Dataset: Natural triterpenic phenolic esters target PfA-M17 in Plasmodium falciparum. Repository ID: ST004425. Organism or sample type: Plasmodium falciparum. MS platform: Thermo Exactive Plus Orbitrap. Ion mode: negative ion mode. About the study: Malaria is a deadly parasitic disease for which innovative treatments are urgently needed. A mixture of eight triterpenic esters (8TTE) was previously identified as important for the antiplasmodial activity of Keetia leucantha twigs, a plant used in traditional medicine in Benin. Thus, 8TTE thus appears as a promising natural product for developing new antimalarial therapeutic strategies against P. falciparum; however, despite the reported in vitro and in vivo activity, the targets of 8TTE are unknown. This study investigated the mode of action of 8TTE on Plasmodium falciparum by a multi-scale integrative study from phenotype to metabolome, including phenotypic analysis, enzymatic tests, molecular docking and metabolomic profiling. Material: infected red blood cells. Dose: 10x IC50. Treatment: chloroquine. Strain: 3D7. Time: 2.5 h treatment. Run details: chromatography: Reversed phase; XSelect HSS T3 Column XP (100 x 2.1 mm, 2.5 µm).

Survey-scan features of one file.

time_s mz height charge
681 117.055 1.4e6 1
681 423.151 7.7e5 1
682 199.001 8.9e5 -
682 195.032 2.2e6 1
682 160.935 5.6e5 -
683 130.944 2.2e6 -
683 294.254 1.5e6 1
683 321.048 4.8e5 1
684 116.928 2.6e6 -
684 341.316 6.7e5 1
684 282.206 5.2e5 1
685 173.081 4.6e6 -
685 136.076 7.7e5 1
685 189.033 6.8e5 -
685 341.024 4.8e5 -
685 123.021 4.2e5 -
686 343.040 1.3e6 1
686 321.058 4.6e5 -
686 270.170 7.7e5 -
686 330.227 6.3e5 1
687 242.175 8.3e5 1
687 228.159 7.6e5 -
687 345.275 4.9e5 1
687 276.217 6.5e5 1
687 230.021 5.1e5 -
688 248.032 3.7e6 1
688 329.082 6.8e5 1
688 285.254 6.2e5 1
688 540.204 4.9e5 1
688 299.269 4.6e5 1
688 285.217 2.2e6 1
688 240.160 1.0e6 1
688 344.243 9.4e5 1
688 212.129 9.1e5 1
688 290.196 8.4e5 1
688 359.254 6.4e5 1
688 210.149 6.2e5 1
688 303.191 5.5e5 1
688 243.170 4.1e5 -
689 226.144 4.7e6 1
689 483.183 3.9e6 1
689 321.194 2.3e6 1
689 359.290 9.8e5 1
689 331.223 5.4e5 1
689 327.228 4.8e5 1
689 299.233 4.2e5 1
690 217.002 3.7e6 -
690 344.279 2.8e6 1
690 320.235 5.3e5 1
690 206.118 5.2e5 1
690 185.006 6.3e5 -
691 199.022 2.4e6 -
691 169.048 2.3e6 -
693 218.139 2.9e6 -
693 118.022 3.7e6 -
693 201.025 2.1e6 1
694 199.022 4.2e6 1
694 257.027 2.2e6 1
694 221.003 7.1e5 -
694 214.987 6.8e5 1
694 394.656 5.9e5 2
694 243.011 5.3e5 -
695 209.058 1.8e6 -
695 227.053 6.3e5 1
697 218.139 3.6e6 -
698 234.105 2.1e6 -
698 218.102 1.6e6 -
698 299.005 6.9e5 1
699 296.183 1.7e6 1
701 209.058 2.8e6 -
701 218.102 2.5e6 1
701 327.036 4.7e5 1
702 219.086 2.1e6 -
702 122.024 1.5e6 1
704 218.139 4.4e6 -
705 197.079 2.8e6 -
705 234.105 2.6e6 -
705 155.032 4.9e5 -
705 324.214 4.6e5 1
706 359.156 1.7e6 1
706 388.269 1.6e6 1
706 229.056 9.9e5 -
706 200.165 2.2e6 -
707 245.033 3.0e6 1
708 209.058 3.2e6 -
708 197.079 4.7e6 -
708 211.055 1.1e6 1
711 372.140 2.8e6 1
711 277.128 8.3e5 1
713 262.129 1.3e6 1
713 177.076 4.1e6 -
713 213.074 6.0e5 -
714 273.065 1.5e6 -
719 257.087 5.6e5 -
720 216.159 1.9e6 -
721 488.235 2.1e6 1
721 359.156 8.8e5 1
722 200.165 2.7e6 -
723 232.118 3.6e6 1
723 260.149 2.7e6 -
723 387.285 6.0e5 -
724 251.050 1.7e6 -
724 235.118 1.6e6 -
724 208.074 6.2e5 -
726 390.285 6.8e5 1
726 389.301 4.4e5 1
727 373.306 9.7e5 1
728 121.029 2.3e6 1
728 279.081 1.4e6 -
728 178.079 5.0e5 -
728 181.071 4.4e5 -
728 170.051 1.6e6 -
729 185.021 5.6e5 -
730 356.102 8.8e5 1
730 174.113 8.5e5 -
731 138.019 4.8e5 -
733 263.149 2.1e6 1
733 247.118 6.6e5 -
734 217.107 1.9e6 -
734 234.134 1.5e6 1
734 194.094 5.3e5 1
734 200.165 3.9e6 -
737 389.166 1.3e6 1
737 131.071 4.7e5 -
737 332.145 1.6e6 1
738 228.087 4.3e5 -
738 152.071 1.5e6 1
738 243.061 7.9e5 1
739 219.142 9.0e5 -
740 490.177 1.2e6 1
741 114.092 8.1e5 -
742 115.003 7.4e5 -
742 229.046 1.6e6 1
742 129.055 1.3e6 1
742 474.234 8.9e5 1
742 269.038 8.7e5 1
743 261.072 3.9e6 1
743 304.077 2.0e6 1
743 261.054 1.3e6 1
744 191.092 4.1e6 -
745 262.165 1.4e6 -
746 131.034 2.2e6 1
747 261.133 4.1e6 -
747 158.118 3.1e6 -
747 245.138 1.2e6 -
747 245.113 5.7e5 -
749 318.093 1.9e6 1
749 275.087 3.3e6 1
749 317.243 9.7e5 1
749 149.062 9.4e5 -
749 265.168 4.3e5 -
750 289.212 2.3e6 -
750 229.191 2.1e6 -
750 156.102 9.2e5 -
752 361.099 1.1e6 1
752 201.168 5.7e5 -
752 300.217 5.2e5 -
754 368.106 4.2e5 -
755 177.022 9.2e5 -
756 158.081 4.5e5 -
756 257.038 1.8e6 1
756 375.114 5.8e5 1
756 161.081 4.7e5 -
756 197.017 4.5e5 -
757 182.045 4.0e6 1
757 123.032 1.6e6 1
757 373.060 9.1e5 1
757 285.069 7.7e5 -
757 243.061 5.0e5 -
757 264.048 5.0e5 -
757 351.078 4.3e6 1
757 158.009 9.3e5 -
757 139.059 7.2e5 -
757 115.003 5.8e5 -
757 161.045 4.8e5 -
758 176.032 6.7e5 -
760 147.029 8.1e5 1
760 191.096 4.5e5 -
760 192.095 4.2e6 1
760 191.088 5.4e5 -
761 229.045 2.0e6 1
761 472.167 7.8e5 1
761 444.208 4.5e5 -
761 157.086 4.2e5 -
761 269.038 1.1e6 1
761 363.033 8.2e5 1
762 152.071 1.1e6 1
763 192.095 4.7e6 1
763 244.191 4.0e6 -
763 273.094 5.8e5 -
763 358.124 6.0e5 -
764 360.140 1.1e6 1
764 230.175 2.8e6 -
764 296.183 1.3e6 -
765 133.014 3.4e6 -
765 177.076 3.0e6 -
765 227.176 5.7e5 1
765 223.019 5.5e5 -
766 192.095 4.4e6 -
767 245.194 6.0e5 -
767 115.003 2.7e6 -
767 141.055 2.2e6 1
767 316.211 5.8e5 -
767 282.206 5.6e5 1
768 115.040 4.7e5 -
768 245.113 9.6e5 1
768 202.108 6.7e5 -
769 261.054 8.0e5 1
771 215.016 2.9e6 1
771 289.017 1.9e6 1
771 243.047 1.3e6 1
771 274.024 8.1e5 1
771 267.035 5.0e5 -
771 159.010 4.6e5 -
771 154.995 4.4e5 -
771 236.998 4.3e5 -
771 275.021 3.3e6 1
773 133.002 6.1e5 -
774 289.036 4.8e5 -
775 229.032 8.2e5 -
775 169.011 8.0e5 -
775 257.063 5.1e5 -
775 259.129 8.5e5 1
777 145.050 1.2e6 1
779 302.098 1.1e6 1
779 218.139 3.3e6 -
779 200.165 1.8e6 -
779 234.134 1.0e6 -
779 115.040 8.0e5 -
780 268.191 6.0e5 -
780 197.079 2.7e6 -
780 236.022 1.2e6 1
780 262.128 1.2e6 -
780 235.118 1.0e6 -
780 219.086 8.5e5 -
780 341.243 4.5e5 -
781 244.154 3.5e6 -
781 202.108 2.4e6 1
781 217.107 1.5e6 -
781 147.065 9.3e5 -
781 290.160 9.0e5 1
781 216.050 7.0e5 -
781 238.084 6.6e5 1
782 258.206 4.3e6 1
782 280.131 8.8e5 -
782 310.199 7.1e5 1
783 256.191 1.5e6 1
783 210.149 5.9e5 -
783 404.300 5.1e5 -
784 157.050 1.2e6 1
784 145.086 3.4e6 1
784 117.055 1.8e6 1
784 362.119 7.6e5 1
784 348.103 4.6e5 -
786 633.124 9.5e5 1
788 306.065 2.6e6 2
788 917.217 9.7e5 2
789 276.090 6.7e5 1
790 188.056 4.6e6 1
790 245.077 3.0e6 1
792 243.061 2.1e6 1
792 554.121 6.5e5 1
794 219.086 6.4e5 -
794 159.065 3.5e6 1
794 417.197 7.2e5 1
794 158.081 6.8e5 -
794 387.321 5.2e5 1
794 289.217 5.1e5 1
795 141.016 4.4e6 -
795 290.213 2.5e6 1
795 280.131 1.1e6 1
795 310.199 5.0e5 -
795 404.300 4.9e5 -
795 218.139 3.2e6 -
795 161.045 6.2e5 -
797 174.956 2.5e6 -
797 112.985 6.8e5 -
797 314.232 4.2e5 -
797 354.060 2.9e6 1
797 304.175 1.7e6 -
797 154.087 8.2e5 -
797 221.066 5.7e5 -
797 245.158 4.8e5 -
799 376.135 1.8e6 1
799 166.995 1.1e6 -
799 143.034 5.1e5 -
799 232.045 1.8e6 1
801 129.019 3.5e6 1
801 218.139 3.2e6 -
801 218.066 1.5e6 1
801 131.071 1.3e6 -
801 332.207 8.3e5 -
801 401.337 5.2e5 -
801 174.956 3.5e6 -
801 187.097 1.1e6 1
801 240.160 1.1e6 1
802 245.077 1.1e6 1
802 191.086 4.5e5 -
802 316.150 7.6e5 1
803 244.154 3.7e6 -
803 197.079 2.2e6 1
803 219.086 7.6e5 -
803 189.076 5.3e5 -
803 242.212 3.3e6 1
803 191.087 6.8e5 -
805 246.061 1.1e6 1
805 304.229 5.4e5 -
805 273.094 4.7e5 -
805 373.171 4.5e5 1
806 145.050 1.7e6 1
808 230.066 6.7e5 1
809 218.139 3.6e6 -
809 156.102 1.2e6 -
809 302.196 8.4e5 1
809 272.222 5.6e5 1
809 228.050 4.9e5 -
809 260.149 1.3e6 1
809 473.133 5.1e5 1
809 175.024 5.1e5 -
810 209.058 5.3e5 -
810 274.165 2.7e6 1
810 275.087 1.5e6 1
811 320.207 4.4e5 1
813 288.180 8.9e5 -
813 129.055 7.3e5 -
813 243.123 5.0e5 1
814 265.082 9.3e5 1
814 299.233 7.7e5 -
814 142.087 5.0e5 -
814 317.195 4.2e5 1
814 382.099 1.6e6 1
814 289.164 1.5e6 -
814 268.131 1.0e6 -
814 141.055 7.3e5 -
814 147.029 6.4e5 -
814 286.165 6.1e5 -
814 292.175 5.4e5 1
814 214.144 4.4e5 -
815 402.009 4.0e6 1
816 149.008 9.9e5 -
817 604.067 4.7e6 1
817 317.026 5.4e5 1
817 587.027 9.1e5 1
818 199.006 6.6e5 1
818 216.050 1.7e6 1
819 245.077 6.5e5 -
819 259.056 6.0e5 1
820 417.161 4.5e5 1
820 273.072 4.3e5 -
820 143.071 4.2e6 1
820 115.003 2.3e6 1
820 399.008 8.5e5 -
821 192.022 2.9e6 -
821 302.532 1.2e6 2
821 231.014 4.7e5 -
821 741.009 2.1e6 1
821 368.998 1.4e6 -
821 205.034 1.2e6 1
821 782.035 1.0e6 1
821 450.980 6.6e5 -
822 111.008 4.6e5 -
822 690.914 2.1e6 1
822 174.972 1.2e6 -
822 138.970 6.8e5 -
822 466.929 4.2e5 -
823 370.977 4.4e6 1
823 274.980 2.9e6 1
823 290.966 8.5e5 -
823 544.961 6.8e5 -
823 784.861 5.5e5 -
823 866.877 5.5e5 -
824 174.951 3.9e6 -
824 174.893 9.1e5 -
824 174.948 7.5e5 -
824 174.891 5.8e5 -
824 308.977 5.4e5 -
824 712.875 6.1e5 -
824 484.940 4.2e5 -
825 614.864 3.5e6 -
825 536.911 2.8e6 1
825 827.372 1.0e6 1
825 703.348 9.7e5 -
825 377.011 5.2e5 1
825 943.384 7.4e5 -
825 791.329 6.6e5 2
825 651.409 6.5e5 -
825 879.311 4.7e5 2
826 127.585 2.0e6 -
826 966.790 1.3e6 1
826 915.353 7.4e5 1
826 264.951 5.6e5 -
826 133.014 5.0e5 -
826 173.009 2.8e6 -
826 739.390 1.2e6 -
826 174.627 7.4e5 -
826 714.825 6.1e5 -
826 767.421 4.6e5 -
827 200.952 1.5e6 -
827 538.861 9.2e5 -
827 366.982 8.3e5 -
